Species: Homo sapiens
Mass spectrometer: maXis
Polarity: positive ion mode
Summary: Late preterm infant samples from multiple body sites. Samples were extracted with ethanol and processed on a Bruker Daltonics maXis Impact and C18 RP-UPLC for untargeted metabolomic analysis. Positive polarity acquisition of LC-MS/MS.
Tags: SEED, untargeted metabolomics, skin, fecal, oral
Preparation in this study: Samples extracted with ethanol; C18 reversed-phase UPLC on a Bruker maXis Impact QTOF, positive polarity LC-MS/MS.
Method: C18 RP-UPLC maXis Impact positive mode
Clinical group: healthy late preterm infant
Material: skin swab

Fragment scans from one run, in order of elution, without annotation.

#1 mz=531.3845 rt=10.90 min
strong (>30%): 531.3871
medium (5-30%): 316.7989 336.8004 361.7942 381.8011 424.8074 426.7989 529.3780
weak (<5%): 354.8220 489.8052

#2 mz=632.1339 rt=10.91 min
strong (>30%): 108.0863 117.0915 175.1336 447.2956 505.3361
medium (5-30%): 87.0433 157.1224 389.2508 563.3803 621.4171

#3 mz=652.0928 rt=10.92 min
strong (>30%): 648.4423 648.7763 649.1109
medium (5-30%): 337.1057 648.1080 649.4465 649.7740

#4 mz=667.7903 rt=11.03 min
strong (>30%): 667.7894
medium (5-30%): 117.0920 380.2474 387.2380 438.2914 447.2918 467.3048 563.3820 621.4217
weak (<5%): 437.2836

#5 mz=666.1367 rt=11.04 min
strong (>30%): 186.1246 380.2494 389.2557 438.2940 447.2917 496.3237 505.3360 525.3519 563.3754 663.4634

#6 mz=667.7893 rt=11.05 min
strong (>30%): 667.7888
medium (5-30%): 438.2835
weak (<5%): 380.2486 389.2540 409.2675 447.2896 467.3109 496.3281 563.3763 621.4192

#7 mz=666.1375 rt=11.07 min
strong (>30%): 117.0907 175.1343 389.2556 438.2867 447.2922 467.3099 505.3323 563.3793 621.4160 663.4706

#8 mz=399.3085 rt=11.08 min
strong (>30%): 399.3092
medium (5-30%): 396.4214 397.4219
weak (<5%): 115.9634

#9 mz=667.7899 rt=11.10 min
strong (>30%): 667.7882
medium (5-30%): 389.2519 447.2934 467.3097 505.3363
weak (<5%): 409.2657 438.2930 496.3292 563.3781 621.4196

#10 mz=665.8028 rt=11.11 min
strong (>30%): 117.0910 380.2454 389.2536 409.2650 438.2882 447.2920 467.3104 496.3298 505.3363 563.3779

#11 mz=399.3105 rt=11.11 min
strong (>30%): 399.3094
medium (5-30%): 396.4182 397.4248
weak (<5%): 115.9637 147.1184 397.2921

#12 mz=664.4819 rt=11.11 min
strong (>30%): 380.2498 389.2531 409.2656 409.7679 438.2884 447.2924 467.3102 496.3347 505.3348 563.3787

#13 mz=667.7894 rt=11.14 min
strong (>30%): 667.7888
medium (5-30%): 389.2527 447.2936
weak (<5%): 380.2471 409.2678 438.2872 467.3106 496.3293 505.3347 621.4177

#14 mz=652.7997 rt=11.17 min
strong (>30%): 108.0863 115.0752 117.0906 157.1234 175.1333 337.1048
medium (5-30%): 137.1068 233.1766 389.2492 447.2936

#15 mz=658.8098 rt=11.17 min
strong (>30%): 117.0909 380.2473 389.2512 409.2645 438.2888 438.7899 447.2918 467.3098 505.3355 563.3747

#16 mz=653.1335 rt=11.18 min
strong (>30%): 108.0859 117.0912 137.1072 157.1223 175.1326 337.1052 505.3364 563.3762
medium (5-30%): 87.0443 389.2500

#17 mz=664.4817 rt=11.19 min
strong (>30%): 380.2457 389.2503 409.2685 438.2877 438.7927 447.2945 467.3109 496.3286 505.3370 621.4235

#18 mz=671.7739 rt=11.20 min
strong (>30%): 668.1231 668.4556 668.7932
medium (5-30%): 667.7911 669.1296
weak (<5%): 563.3793

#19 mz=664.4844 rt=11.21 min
strong (>30%): 117.0911 380.2444 389.2510 409.2672 438.2871 447.2936 467.3086 496.3326 505.3362 621.4189

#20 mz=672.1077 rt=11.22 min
strong (>30%): 668.4587 668.7928
medium (5-30%): 174.0712 203.0924 232.1169 447.2943 621.4152 668.1225 669.1290 669.4611

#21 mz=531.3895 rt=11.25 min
strong (>30%): 531.3859
medium (5-30%): 334.7998 336.8040 363.7883 381.7965 406.7968 424.8077 426.7996 489.8033
weak (<5%): 379.8028

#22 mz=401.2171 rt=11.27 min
strong (>30%): 352.6756 399.3091
medium (5-30%): 147.1170 191.1425 248.0679 264.1001 266.0966 324.6552 353.1844 353.6790

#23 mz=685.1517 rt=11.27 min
strong (>30%): 115.0774 117.0936 175.1319 337.1082 380.2473 389.2479 438.2905 467.3061 621.4261 679.4559

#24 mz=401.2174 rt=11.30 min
strong (>30%): 399.3080
medium (5-30%): 115.9617 264.0997 352.6803 353.1783 353.6763 354.1679
weak (<5%): 119.9538 133.9747 325.1477

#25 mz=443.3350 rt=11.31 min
strong (>30%): 352.6797 443.3342
medium (5-30%): 353.1830 353.6791 354.1729 441.3166
weak (<5%): 264.1034 315.1017 344.6717 354.6683

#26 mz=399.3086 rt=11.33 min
strong (>30%): 399.3090
medium (5-30%): 352.6802 353.6813
weak (<5%): 115.9609 147.1164 353.1806 397.2886

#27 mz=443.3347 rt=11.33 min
strong (>30%): 443.3346
medium (5-30%): 352.6794 353.1754 353.6754 354.1805 354.6766 399.2351 441.3187
weak (<5%): 333.1124 389.1699

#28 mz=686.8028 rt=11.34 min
strong (>30%): 686.8009
medium (5-30%): 380.2469 389.2522 409.2674 438.2871 447.2969 496.3257 505.3341 621.4160 679.4598

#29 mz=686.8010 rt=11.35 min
strong (>30%): 686.8029
medium (5-30%): 389.2513 409.2676 438.2898 447.2907 467.3082 525.3468 563.3756 621.4195 679.4622

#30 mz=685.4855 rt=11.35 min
strong (>30%): 117.0913 389.2517 409.2636 438.2904 438.7928 467.3112 505.3383 563.3803 621.4195 679.4572

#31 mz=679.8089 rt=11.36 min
strong (>30%): 337.1066 365.1356 409.2664 438.2895 447.2939 677.4524
medium (5-30%): 467.3120 496.3287 563.3797 677.1259

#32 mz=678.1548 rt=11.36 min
strong (>30%): 337.1054 365.1373 409.2626 438.2888 467.3102
medium (5-30%): 117.0907 389.2487 447.2914 505.3374 525.3488

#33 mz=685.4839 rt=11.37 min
strong (>30%): 380.2469 389.2515 409.2663 438.2906 447.2911 467.3109 505.3376 563.3768 621.4185 679.4561

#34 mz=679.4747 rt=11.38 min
strong (>30%): 337.1049 365.1373 366.1386 380.2489 409.2668 438.2891 447.2913 505.3358
medium (5-30%): 117.0916 467.3103

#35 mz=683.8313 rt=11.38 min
strong (>30%): 380.2477 389.2505 409.2686 438.2893 447.2950 467.3102 505.3309 525.3509 621.4212 679.4639

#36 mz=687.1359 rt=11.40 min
strong (>30%): 687.1362
medium (5-30%): 380.2472 438.2875 447.2931 467.3075 496.3266 505.3359 563.3774 621.4182 679.4597

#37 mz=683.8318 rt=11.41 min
strong (>30%): 380.2463 389.2515 438.2870 447.2941 467.3098 496.3333 505.3334 563.3786 621.4193 679.4625

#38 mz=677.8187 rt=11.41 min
strong (>30%): 337.1050 365.1352 380.2473 389.2521 409.2705 438.2880 447.2933 467.3102 496.3307
medium (5-30%): 117.0900

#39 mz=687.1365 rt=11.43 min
strong (>30%): 687.1362
medium (5-30%): 380.2449 409.2677 438.2875 447.2957 467.3081 679.4609
weak (<5%): 496.3301 563.3770 621.4177

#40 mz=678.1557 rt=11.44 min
strong (>30%): 117.0903 337.1057 351.2247 365.1362 380.2451 409.2661 438.2886 447.2912 467.3105 496.3284

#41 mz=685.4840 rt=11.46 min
strong (>30%): 389.2515 409.2669 438.2879 447.2917 467.3110 496.3310 505.3359 563.3781 621.4203 679.4605

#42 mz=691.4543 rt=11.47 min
strong (>30%): 687.8046 688.1409
medium (5-30%): 174.0718 563.3785 621.4175 679.4628 687.1351 687.4669 688.4738 691.4568

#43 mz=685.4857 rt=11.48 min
strong (>30%): 380.2445 389.2516 409.2658 438.2885 447.2941 467.3081 496.3307 505.3356 621.4192 679.4603

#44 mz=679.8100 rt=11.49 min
strong (>30%): 117.0910 365.1360 380.2447 389.2493 409.2647 438.2897 447.2936 467.3083 496.3276 505.3347

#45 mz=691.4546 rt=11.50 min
strong (>30%): 687.8054 688.1390
medium (5-30%): 232.1143 679.4606 687.4691 688.4728 688.8051
weak (<5%): 175.0714 307.1028 447.2940

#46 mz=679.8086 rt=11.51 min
strong (>30%): 337.1070 365.1359 380.2456 389.2532 409.2680 438.2898 447.2932 467.3106 496.3268 505.3349

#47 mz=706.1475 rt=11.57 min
strong (>30%): 365.1369 706.1504
medium (5-30%): 175.1330 366.1406 445.2739 467.3129 505.3387 525.3577 563.3792 621.4166

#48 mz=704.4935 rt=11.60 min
strong (>30%): 365.1361
medium (5-30%): 157.1217 380.2435 409.2673 409.7715 447.2913 496.3319 505.3405 563.3699 621.4136

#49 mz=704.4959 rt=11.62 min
strong (>30%): 365.1367 438.2875
medium (5-30%): 186.1237 380.2513 389.2495 409.2694 447.2995 496.3275 621.4177 679.4568

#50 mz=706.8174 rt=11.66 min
strong (>30%): 365.1362 706.8182
medium (5-30%): 389.2524 409.2693 438.2901 447.2937 467.3117 525.3543 621.4189 679.4635

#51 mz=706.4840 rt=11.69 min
strong (>30%): 706.4842
medium (5-30%): 365.1383 409.2642 438.2874 447.2949 467.3095 496.3300 505.3357 563.3760 679.4558

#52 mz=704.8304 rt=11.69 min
strong (>30%): 365.1365 380.2465 409.2675 438.2872 447.2946 467.3073 496.3267 505.3363 563.3774 679.4592

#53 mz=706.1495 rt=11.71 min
strong (>30%): 706.1479
medium (5-30%): 365.1346 380.2468 438.2874 447.2921 467.3102 496.3306 505.3359 621.4191 679.4600

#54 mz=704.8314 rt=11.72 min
strong (>30%): 365.1361 380.2464 409.2669 438.2881 447.2914 467.3088 496.3311 505.3334 621.4161 679.4595

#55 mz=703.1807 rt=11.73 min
strong (>30%): 380.2470 389.2505 409.2678 438.2883 447.2925 467.3098 496.3284 505.3333 563.3778 679.4576

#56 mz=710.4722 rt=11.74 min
strong (>30%): 706.8177 707.1532
medium (5-30%): 365.1375 706.4844 707.4875 707.8217
weak (<5%): 366.1391

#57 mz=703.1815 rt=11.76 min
strong (>30%): 380.2448 389.2511 409.2672 438.2863 447.2943 467.3076 467.8108 496.3284 505.3344 679.4605

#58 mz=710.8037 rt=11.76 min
strong (>30%): 707.1513 707.4861
medium (5-30%): 365.1367 366.1380 621.4204 706.8171 707.8160 708.1592
weak (<5%): 261.1351 679.4649

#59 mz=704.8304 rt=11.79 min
strong (>30%): 380.2456 409.2646 438.2859 447.2920 467.3062 496.3300 505.3318 563.3765 621.4170 679.4593

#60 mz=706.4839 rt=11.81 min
strong (>30%): 706.4833
medium (5-30%): 365.1357 409.2674 438.2892 447.2937 467.3090 496.3310 505.3363 679.4594
weak (<5%): 525.3514
